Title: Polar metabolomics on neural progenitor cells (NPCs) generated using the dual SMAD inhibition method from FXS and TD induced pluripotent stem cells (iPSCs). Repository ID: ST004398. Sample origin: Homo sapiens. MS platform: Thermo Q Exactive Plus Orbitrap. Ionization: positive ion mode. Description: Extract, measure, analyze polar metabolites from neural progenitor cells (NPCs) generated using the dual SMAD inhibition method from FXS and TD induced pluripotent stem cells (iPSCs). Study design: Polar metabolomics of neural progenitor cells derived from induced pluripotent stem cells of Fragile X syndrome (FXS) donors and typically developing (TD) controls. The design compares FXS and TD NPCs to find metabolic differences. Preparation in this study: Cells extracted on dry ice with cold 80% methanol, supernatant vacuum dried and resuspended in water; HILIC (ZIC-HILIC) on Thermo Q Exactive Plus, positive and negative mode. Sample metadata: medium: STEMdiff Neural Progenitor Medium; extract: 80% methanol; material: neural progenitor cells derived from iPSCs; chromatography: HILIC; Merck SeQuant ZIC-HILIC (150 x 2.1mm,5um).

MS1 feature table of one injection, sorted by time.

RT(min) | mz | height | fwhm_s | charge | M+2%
0.12 | 116.118 | 7.4e4 | 102 | - | -
0.17 | 213.138 | 1.4e5 | 32 | - | -
0.17 | 142.098 | 3.9e4 | 13 | - | -
0.17 | 468.389 | 3.5e4 | 7 | - | -
0.19 | 127.062 | 4.9e4 | 12 | - | -
0.19 | 178.097 | 4.9e4 | 29 | - | -
0.19 | 286.958 | 4.6e4 | 17 | - | -
0.24 | 148.090 | 1.1e5 | 32 | - | -
0.24 | 151.123 | 6.1e4 | 9 | - | -
0.24 | 351.162 | 5.9e4 | 37 | - | -
0.24 | 125.090 | 4.3e4 | 7 | - | -
0.26 | 215.175 | 4.9e4 | 75 | - | -
0.26 | 490.425 | 4.5e4 | 16 | - | -
0.26 | 400.167 | 4.3e4 | 19 | - | -
0.26 | 290.269 | 3.8e4 | 14 | - | -
0.26 | 244.933 | 3.7e4 | 12 | - | -
0.29 | 170.081 | 3.4e4 | 13 | - | -
0.34 | 154.061 | 5.4e4 | 9 | - | -
0.34 | 174.149 | 4.6e4 | 37 | - | -
0.36 | 229.202 | 6.8e4 | 23 | - | -
0.36 | 96.081 | 4.9e4 | 39 | - | -
0.36 | 173.082 | 4.8e4 | 26 | - | -
0.36 | 223.173 | 4.5e4 | 22 | - | -
0.36 | 111.075 | 4.0e4 | 24 | - | -
0.36 | 572.488 | 3.9e4 | 13 | - | -
0.36 | 369.428 | 3.7e4 | 12 | - | -
0.38 | 241.179 | 4.1e4 | 19 | - | -
0.38 | 213.123 | 3.6e4 | 17 | - | -
0.41 | 135.080 | 5.2e4 | 85 | - | -
0.43 | 132.121 | 4.6e4 | 17 | - | -
0.43 | 243.120 | 4.6e4 | 22 | - | -
0.43 | 226.217 | 4.1e4 | 12 | - | -
0.43 | 235.180 | 3.8e4 | 9 | - | -
0.46 | 244.932 | 4.1e4 | 14 | - | -
0.48 | 166.123 | 5.6e4 | 23 | - | -
0.48 | 168.138 | 5.1e4 | 39 | - | -
0.48 | 203.121 | 4.9e4 | 16 | - | -
0.48 | 151.123 | 4.6e4 | 22 | - | -
0.48 | 244.238 | 4.5e4 | 13 | - | -
0.48 | 484.384 | 4.5e4 | 11 | - | -
0.48 | 159.095 | 4.4e4 | 12 | - | -
0.48 | 113.091 | 4.3e4 | 10 | - | -
0.48 | 144.059 | 4.0e4 | 10 | - | -
0.48 | 211.108 | 3.8e4 | 10 | - | -
0.48 | 230.175 | 3.8e4 | 11 | - | -
0.48 | 209.128 | 3.6e4 | 20 | - | -
0.50 | 206.154 | 4.9e4 | 20 | - | -
0.53 | 394.352 | 4.8e4 | 16 | - | -
0.53 | 267.159 | 4.5e4 | 39 | - | -
0.53 | 195.149 | 4.2e4 | 14 | - | -
0.55 | 177.106 | 5.3e4 | 12 | - | -
0.55 | 424.363 | 4.5e4 | 22 | - | -
0.55 | 425.214 | 4.4e4 | 30 | - | -
0.55 | 208.133 | 4.1e4 | 20 | - | -
0.55 | 251.185 | 3.6e4 | 13 | - | -
0.55 | 195.138 | 3.0e4 | 10 | - | -
0.58 | 197.154 | 4.5e4 | 13 | - | -
0.58 | 214.099 | 3.9e4 | 34 | - | -
0.60 | 517.429 | 5.5e4 | 43 | - | -
0.60 | 164.115 | 4.3e4 | 17 | - | -
0.65 | 189.113 | 4.5e4 | 19 | - | -
0.67 | 171.143 | 5.1e4 | 10 | - | -
0.67 | 193.142 | 4.8e4 | 23 | - | -
0.70 | 176.082 | 4.8e4 | 6 | - | -
0.70 | 182.118 | 4.3e4 | 16 | - | -
0.70 | 200.093 | 4.2e4 | 16 | - | -
0.70 | 396.332 | 3.7e4 | 11 | - | -
0.72 | 393.297 | 5.2e4 | 16 | - | -
0.72 | 195.113 | 5.1e4 | 16 | - | -
0.72 | 124.052 | 3.9e4 | 24 | - | -
0.74 | 392.287 | 5.3e4 | 23 | - | -
0.74 | 321.264 | 4.5e4 | 40 | - | -
0.74 | 201.160 | 4.1e4 | 40 | - | -
0.74 | 173.128 | 3.7e4 | 10 | - | -
0.74 | 169.122 | 3.5e4 | 17 | - | -
0.74 | 244.190 | 3.4e4 | 11 | - | -
0.77 | 105.074 | 4.2e4 | 27 | - | -
0.79 | 278.202 | 5.1e4 | 40 | - | -
0.79 | 257.150 | 4.1e4 | 10 | - | -
0.79 | 400.887 | 3.9e4 | 13 | - | -
0.79 | 131.156 | 3.3e4 | 14 | - | -
0.84 | 154.123 | 3.6e4 | 13 | - | -
0.84 | 242.130 | 3.5e4 | 11 | - | -
0.86 | 189.113 | 9.6e4 | 19 | - | -
0.86 | 216.124 | 6.9e4 | 40 | - | -
0.86 | 130.154 | 5.7e4 | 55 | - | -
0.86 | 155.093 | 5.4e4 | 27 | - | -
0.86 | 220.118 | 5.3e4 | 13 | - | -
0.86 | 438.379 | 5.0e4 | 9 | - | -
0.86 | 186.185 | 4.8e4 | 17 | - | -
0.86 | 490.425 | 4.1e4 | 9 | - | -
0.89 | 132.121 | 5.0e4 | 11 | - | -
0.91 | 171.157 | 5.3e4 | 9 | - | -
0.91 | 353.207 | 4.3e4 | 37 | - | -
0.94 | 101.071 | 2.8e5 | 122 | - | -
0.94 | 145.985 | 8.2e4 | 16 | - | -
0.94 | 236.028 | 6.4e4 | 24 | - | -
0.94 | 251.089 | 6.0e4 | 78 | - | -
0.94 | 286.958 | 5.1e4 | 43 | - | -
0.94 | 93.041 | 5.0e4 | 42 | - | -
0.94 | 127.062 | 4.9e4 | 39 | - | -
0.94 | 160.087 | 4.8e4 | 46 | - | -
0.94 | 115.095 | 4.4e4 | 11 | - | -
0.94 | 252.159 | 4.3e4 | 66 | - | -
0.94 | 198.123 | 4.2e4 | 10 | - | -
0.94 | 223.173 | 4.2e4 | 11 | - | -
0.94 | 147.076 | 4.0e4 | 23 | - | -
0.94 | 188.129 | 3.6e4 | 11 | - | -
0.94 | 95.024 | 3.4e4 | 9 | - | -
0.96 | 388.393 | 5.5e4 | 60 | - | -
0.96 | 186.112 | 4.8e4 | 65 | - | -
0.96 | 190.126 | 4.3e4 | 13 | - | -
0.96 | 266.139 | 3.8e4 | 14 | - | -
0.98 | 125.082 | 3.4e5 | 111 | - | -
0.98 | 157.170 | 2.6e5 | 47 | - | -
0.98 | 231.149 | 9.9e4 | 24 | - | -
0.98 | 171.143 | 6.5e4 | 49 | - | -
0.98 | 173.082 | 6.1e4 | 65 | - | -
0.98 | 176.082 | 5.8e4 | 14 | - | -
0.98 | 156.158 | 5.6e4 | 53 | - | -
0.98 | 337.146 | 5.5e4 | 14 | - | -
0.98 | 78.956 | 5.4e4 | 33 | - | -
0.98 | 206.025 | 5.3e4 | 11 | - | -
0.98 | 140.107 | 5.2e4 | 32 | - | -
0.98 | 200.093 | 5.1e4 | 19 | - | -
0.98 | 84.064 | 5.0e4 | 78 | - | -
0.98 | 199.108 | 4.8e4 | 27 | - | -
0.98 | 139.061 | 4.2e4 | 7 | - | -
0.98 | 212.106 | 4.0e4 | 27 | - | -
0.98 | 140.126 | 3.9e4 | 10 | - | -
0.98 | 216.138 | 3.6e4 | 11 | - | -
1.01 | 149.082 | 3.0e5 | 76 | - | -
1.01 | 187.098 | 6.4e4 | 106 | - | -
1.01 | 261.131 | 5.7e4 | 14 | - | -
1.01 | 163.087 | 5.6e4 | 56 | - | -
1.01 | 135.092 | 5.5e4 | 16 | - | -
1.01 | 316.188 | 5.0e4 | 30 | - | -
1.01 | 124.112 | 4.3e4 | 30 | - | -
1.01 | 277.095 | 3.5e4 | 11 | - | -
1.03 | 94.045 | 5.0e4 | 34 | - | -
1.06 | 174.149 | 5.2e4 | 10 | - | -
1.06 | 203.107 | 5.2e4 | 16 | - | -
1.06 | 440.358 | 4.2e4 | 50 | - | -
1.08 | 425.215 | 4.5e4 | 10 | - | -
1.10 | 129.055 | 5.1e4 | 19 | - | -
1.10 | 198.112 | 4.4e4 | 20 | - | -
1.10 | 523.601 | 3.9e4 | 9 | - | -
1.10 | 220.119 | 3.8e4 | 9 | - | -
1.13 | 132.121 | 4.8e4 | 9 | - | -
1.13 | 213.123 | 3.7e4 | 13 | - | -
1.15 | 153.091 | 4.4e4 | 10 | - | -
1.15 | 369.428 | 4.1e4 | 6 | - | -
1.18 | 197.128 | 4.8e4 | 86 | - | -
1.18 | 353.207 | 4.4e4 | 14 | - | -
1.18 | 169.086 | 3.9e4 | 9 | - | -
1.18 | 304.900 | 3.5e4 | 7 | - | -
1.20 | 115.095 | 3.7e4 | 10 | - | -
1.22 | 208.100 | 5.0e4 | 72 | - | -
1.22 | 223.173 | 4.3e4 | 23 | - | -
1.22 | 177.127 | 3.8e4 | 14 | - | -
1.25 | 169.134 | 5.9e5 | 39 | - | -
1.25 | 140.082 | 5.1e5 | 111 | - | -
1.25 | 136.087 | 5.0e5 | 75 | - | -
1.25 | 109.076 | 4.7e5 | 102 | - | -
1.25 | 127.087 | 2.8e5 | 121 | - | -
1.25 | 148.087 | 2.7e5 | 73 | - | -
1.25 | 154.097 | 2.0e5 | 109 | - | -
1.25 | 151.098 | 1.6e5 | 9 | - | -
1.25 | 166.097 | 1.5e5 | 78 | - | -
1.25 | 162.103 | 1.4e5 | 60 | - | -
1.25 | 96.056 | 1.3e5 | 62 | - | -
1.25 | 146.060 | 1.2e5 | 9 | - | -
1.25 | 187.144 | 1.2e5 | 7 | - | -
1.25 | 165.077 | 1.1e5 | 75 | - | -
1.25 | 202.108 | 1.1e5 | 75 | - | -
1.25 | 193.109 | 9.4e4 | 105 | - | -
1.25 | 177.106 | 9.1e4 | 57 | - | -
1.25 | 165.113 | 7.1e4 | 59 | - | -
1.25 | 201.123 | 6.8e4 | 72 | - | -
1.25 | 351.162 | 6.4e4 | 27 | - | -
1.25 | 162.091 | 6.0e4 | 47 | - | -
1.25 | 208.170 | 5.6e4 | 60 | - | -
1.25 | 218.154 | 5.0e4 | 16 | - | -
1.25 | 116.062 | 4.9e4 | 49 | - | -
1.25 | 229.235 | 4.9e4 | 29 | - | -
1.25 | 103.131 | 4.4e4 | 56 | - | -
1.25 | 81.070 | 4.4e4 | 37 | - | -
1.25 | 168.102 | 4.4e4 | 19 | - | -
1.25 | 394.352 | 4.1e4 | 13 | - | -
1.27 | 150.066 | 1.3e5 | 67 | - | -
1.27 | 160.901 | 7.2e4 | 29 | - | -
1.27 | 171.157 | 5.8e4 | 23 | - | -
1.27 | 162.066 | 5.8e4 | 52 | - | -
1.27 | 195.138 | 4.3e4 | 22 | - | -
1.29 | 162.076 | 4.3e4 | 10 | - | -
1.32 | 523.600 | 4.4e4 | 29 | - | -
1.32 | 82.066 | 3.9e4 | 26 | - | -
1.32 | 337.296 | 3.5e4 | 17 | - | -
1.34 | 87.056 | 1.3e5 | 111 | - | -
1.34 | 160.116 | 5.8e4 | 50 | - | -
1.34 | 220.119 | 4.7e4 | 23 | - | -
1.34 | 680.479 | 4.1e4 | 13 | - | -
1.37 | 144.059 | 6.0e4 | 32 | - | -
1.37 | 142.098 | 5.7e4 | 36 | - | -
1.37 | 327.078 | 5.3e4 | 96 | - | -
1.37 | 96.064 | 4.6e4 | 17 | - | -
1.37 | 197.154 | 4.4e4 | 13 | - | -
1.39 | 99.067 | 6.0e4 | 70 | - | -
1.39 | 168.138 | 4.4e4 | 16 | - | -
1.39 | 141.051 | 3.9e4 | 11 | - | -
1.41 | 106.053 | 5.6e4 | 79 | - | -
1.41 | 132.121 | 4.7e4 | 20 | - | -
1.41 | 78.956 | 4.7e4 | 22 | - | -
1.41 | 438.379 | 4.6e4 | 26 | - | -
1.44 | 400.887 | 4.6e4 | 24 | - | -
1.44 | 425.214 | 4.5e4 | 13 | - | -
1.44 | 186.185 | 3.7e4 | 11 | - | -
1.46 | 96.081 | 4.4e4 | 40 | - | -
1.46 | 262.144 | 4.1e4 | 10 | - | -
1.46 | 173.156 | 3.6e4 | 7 | - | -
1.49 | 169.122 | 4.9e4 | 14 | - | -
1.51 | 257.149 | 3.8e4 | 13 | - | -
1.53 | 140.071 | 5.3e4 | 30 | - | -
1.53 | 182.118 | 4.7e4 | 32 | - | -
1.53 | 404.236 | 4.6e4 | 26 | - | -
1.53 | 322.910 | 4.6e4 | 37 | - | -
1.56 | 167.093 | 1.3e5 | 67 | - | -
1.56 | 178.097 | 6.7e4 | 66 | - | -
1.56 | 171.157 | 6.1e4 | 16 | - | -
1.56 | 166.123 | 5.4e4 | 43 | - | -
1.56 | 150.055 | 4.7e4 | 9 | - | -
1.56 | 244.933 | 4.6e4 | 24 | - | -
1.56 | 186.008 | 4.4e4 | 27 | - | -
1.56 | 203.107 | 4.3e4 | 23 | - | -
1.56 | 140.107 | 4.2e4 | 13 | - | -
1.56 | 234.918 | 3.4e4 | 10 | - | -
1.58 | 163.098 | 3.8e5 | 75 | - | -
1.58 | 149.074 | 3.4e5 | 32 | - | -
1.58 | 197.165 | 2.9e5 | 39 | - | -
1.58 | 175.098 | 2.9e5 | 63 | - | -
1.58 | 137.082 | 2.7e5 | 78 | - | -
1.58 | 152.082 | 2.6e5 | 109 | - | -
1.58 | 150.103 | 2.3e5 | 39 | - | -
1.58 | 134.071 | 2.1e5 | 75 | - | -
1.58 | 138.103 | 2.0e5 | 67 | - | -
1.58 | 157.079 | 1.9e5 | 24 | - | -
1.58 | 126.103 | 1.8e5 | 40 | - | -
1.58 | 179.093 | 1.6e5 | 72 | - | -
1.58 | 139.087 | 1.6e5 | 103 | - | -
1.58 | 164.082 | 1.5e5 | 109 | - | -
1.58 | 177.113 | 1.3e5 | 42 | - | -
1.58 | 188.093 | 1.2e5 | 103 | - | -
1.58 | 174.091 | 1.2e5 | 34 | - | -
1.58 | 177.077 | 1.1e5 | 23 | - | -
1.58 | 236.028 | 1.1e5 | 13 | - | -
1.58 | 139.098 | 9.5e4 | 60 | - | -
1.58 | 181.108 | 8.8e4 | 17 | - | -
1.58 | 125.090 | 8.7e4 | 69 | - | -
1.58 | 178.109 | 8.7e4 | 43 | - | -
1.58 | 261.130 | 8.0e4 | 19 | - | -
1.58 | 183.194 | 6.9e4 | 29 | - | -
1.58 | 206.025 | 6.8e4 | 7 | - | -
1.58 | 154.061 | 6.7e4 | 53 | - | -
1.58 | 99.075 | 6.6e4 | 99 | - | -
1.58 | 105.111 | 6.6e4 | 22 | - | -
1.58 | 204.138 | 6.3e4 | 50 | - | -
1.58 | 138.091 | 6.1e4 | 33 | - | -
1.58 | 160.097 | 6.0e4 | 69 | - | -
1.58 | 183.186 | 5.6e4 | 26 | - | -
1.58 | 229.236 | 5.4e4 | 10 | - | -
1.58 | 155.093 | 5.3e4 | 23 | - | -
1.58 | 150.027 | 4.8e4 | 22 | - | -
1.58 | 245.165 | 4.8e4 | 19 | - | -
1.58 | 204.124 | 4.7e4 | 13 | - | -
1.58 | 214.108 | 4.5e4 | 10 | - | -
1.58 | 208.133 | 4.5e4 | 10 | - | -
1.58 | 179.118 | 4.5e4 | 13 | - | -
1.58 | 440.358 | 4.1e4 | 17 | - | -
1.58 | 216.124 | 3.9e4 | 16 | - | -
1.58 | 252.159 | 3.6e4 | 14 | - | -
1.61 | 206.154 | 7.4e4 | 63 | - | -
1.61 | 143.040 | 5.9e4 | 53 | - | -
1.61 | 337.146 | 5.8e4 | 22 | - | -
1.61 | 204.087 | 5.2e4 | 86 | - | -
1.61 | 272.269 | 4.8e4 | 13 | - | -
1.61 | 278.202 | 4.3e4 | 32 | - | -
1.61 | 277.095 | 4.0e4 | 10 | - | -
1.61 | 195.138 | 3.9e4 | 9 | - | -
1.63 | 129.139 | 2.2e5 | 47 | - | -
1.63 | 409.271 | 1.2e5 | 16 | - | -
1.63 | 195.113 | 6.5e4 | 10 | - | -
1.63 | 205.108 | 6.2e4 | 82 | - | -
1.63 | 176.020 | 5.5e4 | 26 | - | -
1.63 | 103.956 | 5.3e4 | 7 | - | -
1.63 | 243.120 | 5.1e4 | 20 | - | -
1.63 | 76.076 | 4.9e4 | 11 | - | -
1.63 | 393.297 | 4.4e4 | 14 | - | -
1.63 | 113.082 | 4.4e4 | 11 | - | -
1.63 | 199.108 | 3.9e4 | 11 | - | -
1.65 | 182.190 | 4.7e5 | 43 | - | -
1.65 | 99.056 | 4.5e5 | 111 | - | -
1.65 | 143.118 | 1.6e5 | 30 | - | -
1.65 | 74.080 | 1.5e5 | 32 | - | -
1.65 | 84.056 | 1.3e5 | 111 | - | -
1.65 | 124.112 | 6.9e4 | 19 | - | -
1.65 | 111.075 | 6.4e4 | 56 | - | -
1.65 | 211.096 | 6.3e4 | 63 | - | -
1.65 | 180.113 | 6.3e4 | 85 | - | -
1.65 | 170.137 | 6.2e4 | 33 | - | -
1.65 | 243.099 | 6.0e4 | 20 | - | -
1.65 | 200.093 | 5.6e4 | 10 | - | -
1.65 | 267.159 | 4.9e4 | 43 | - | -
1.65 | 137.065 | 4.7e4 | 9 | - | -
1.70 | 112.112 | 6.1e4 | 99 | - | -
1.73 | 185.128 | 1.7e5 | 43 | - | -
1.73 | 238.199 | 1.4e5 | 47 | - | -
1.73 | 141.077 | 5.8e4 | 105 | - | -
1.73 | 171.157 | 5.6e4 | 6 | - | -
1.73 | 115.050 | 4.6e4 | 73 | - | -
1.75 | 244.097 | 5.9e4 | 40 | - | -
1.75 | 148.097 | 4.8e4 | 73 | - | -
1.77 | 129.055 | 4.8e4 | 19 | - | -
1.80 | 740.159 | 9.5e4 | 7 | - | -
1.80 | 212.106 | 6.1e4 | 22 | - | -
1.82 | 365.305 | 4.0e5 | 9 | - | -
1.82 | 337.274 | 3.9e5 | 9 | 1 | -
1.82 | 311.258 | 2.7e5 | 7 | - | -
1.82 | 363.289 | 2.2e5 | 7 | - | -
1.82 | 775.549 | 2.0e5 | 6 | - | -
1.82 | 818.591 | 1.4e5 | 6 | - | -
1.82 | 361.274 | 1.3e5 | 7 | - | -
1.82 | 784.515 | 1.1e5 | 9 | - | -
1.82 | 754.835 | 7.0e4 | 7 | - | -
1.85 | 840.574 | 5.8e5 | 9 | 1 | -
1.85 | 603.535 | 5.3e5 | 7 | 1 | -
1.85 | 816.574 | 4.3e5 | 9 | 1 | -
1.85 | 902.574 | 4.2e5 | 7 | 1 | -
1.85 | 838.559 | 4.0e5 | 9 | 1 | -
1.85 | 887.564 | 3.6e5 | 7 | 1 | -
1.85 | 601.519 | 3.3e5 | 9 | 1 | -
1.85 | 842.589 | 3.2e5 | 7 | 1 | 29
1.85 | 786.528 | 2.9e5 | 9 | - | -
1.85 | 889.578 | 2.7e5 | 7 | 1 | -
1.85 | 313.274 | 2.3e5 | 10 | - | -
1.85 | 810.529 | 2.1e5 | 9 | - | -
1.85 | 575.504 | 2.0e5 | 7 | - | -
1.85 | 599.504 | 1.7e5 | 6 | - | -
1.85 | 605.550 | 1.6e5 | 6 | - | -
1.85 | 885.549 | 1.6e5 | 6 | - | -
1.85 | 836.542 | 1.6e5 | 7 | - | -
1.85 | 749.531 | 1.4e5 | 9 | - | -
1.85 | 864.575 | 1.2e5 | 6 | - | -
1.85 | 863.562 | 1.1e5 | 6 | - | -
1.85 | 655.566 | 1.1e5 | 6 | - | -
1.85 | 214.099 | 6.8e4 | 45 | - | -
1.87 | 906.605 | 6.4e5 | 7 | 1 | -
1.87 | 762.528 | 5.7e5 | 9 | 1 | -
1.87 | 165.091 | 3.3e5 | 11 | - | -
1.87 | 870.614 | 2.7e5 | 11 | 2 | -
1.87 | 504.324 | 2.6e5 | 10 | - | -
1.87 | 219.174 | 2.1e5 | 7 | - | -
1.87 | 801.553 | 2.0e5 | 6 | - | -
1.87 | 878.575 | 1.4e5 | 6 | - | -
1.89 | 680.480 | 6.1e5 | 9 | 1 | -
1.89 | 538.519 | 4.2e5 | 9 | - | -
1.89 | 726.542 | 4.1e5 | 20 | 1 | -
1.89 | 431.388 | 3.7e5 | 7 | - | -
1.89 | 892.627 | 3.5e5 | 7 | 2 | -
1.89 | 778.574 | 2.9e5 | 16 | 1 | -
1.89 | 81.505 | 2.8e5 | 10 | - | -
1.89 | 848.601 | 2.8e5 | 7 | 2 | -
1.89 | 794.568 | 2.6e5 | 11 | 1 | -
1.89 | 430.380 | 2.2e5 | 9 | - | -
1.89 | 429.372 | 2.1e5 | 7 | - | -
1.89 | 703.823 | 2.1e5 | 11 | 3 | -
1.89 | 520.509 | 2.0e5 | 7 | - | -
1.89 | 473.399 | 2.0e5 | 10 | - | -
1.89 | 718.499 | 1.9e5 | 7 | 3 | -
1.89 | 826.589 | 1.8e5 | 9 | 2 | -
1.89 | 804.576 | 1.6e5 | 7 | 2 | -
1.89 | 748.521 | 1.5e5 | 10 | - | -
1.89 | 708.512 | 1.5e5 | 7 | - | -
1.89 | 659.798 | 1.3e5 | 7 | 3 | -
1.92 | 836.616 | 4.4e5 | 18 | - | -
1.92 | 740.522 | 3.9e5 | 13 | 1 | -
1.92 | 834.601 | 3.1e5 | 16 | 1 | -
1.92 | 936.653 | 2.8e5 | 9 | 2 | -
1.92 | 958.666 | 2.6e5 | 10 | 2 | -
1.92 | 780.589 | 2.3e5 | 16 | - | -
1.92 | 980.678 | 2.1e5 | 13 | 2 | -
1.92 | 733.845 | 2.1e5 | 9 | - | -
1.92 | 674.474 | 1.8e5 | 7 | 3 | -
1.92 | 700.528 | 1.8e5 | 11 | - | -
1.92 | 733.175 | 1.7e5 | 7 | - | -
1.92 | 738.506 | 1.0e5 | 6 | - | -
1.92 | 832.584 | 1.0e5 | 6 | - | -
1.94 | 780.552 | 3.9e5 | 16 | 1 | -
1.94 | 78.504 | 3.5e5 | 6 | - | -
1.94 | 760.512 | 2.9e5 | 16 | - | -
1.94 | 914.640 | 2.9e5 | 11 | 2 | -
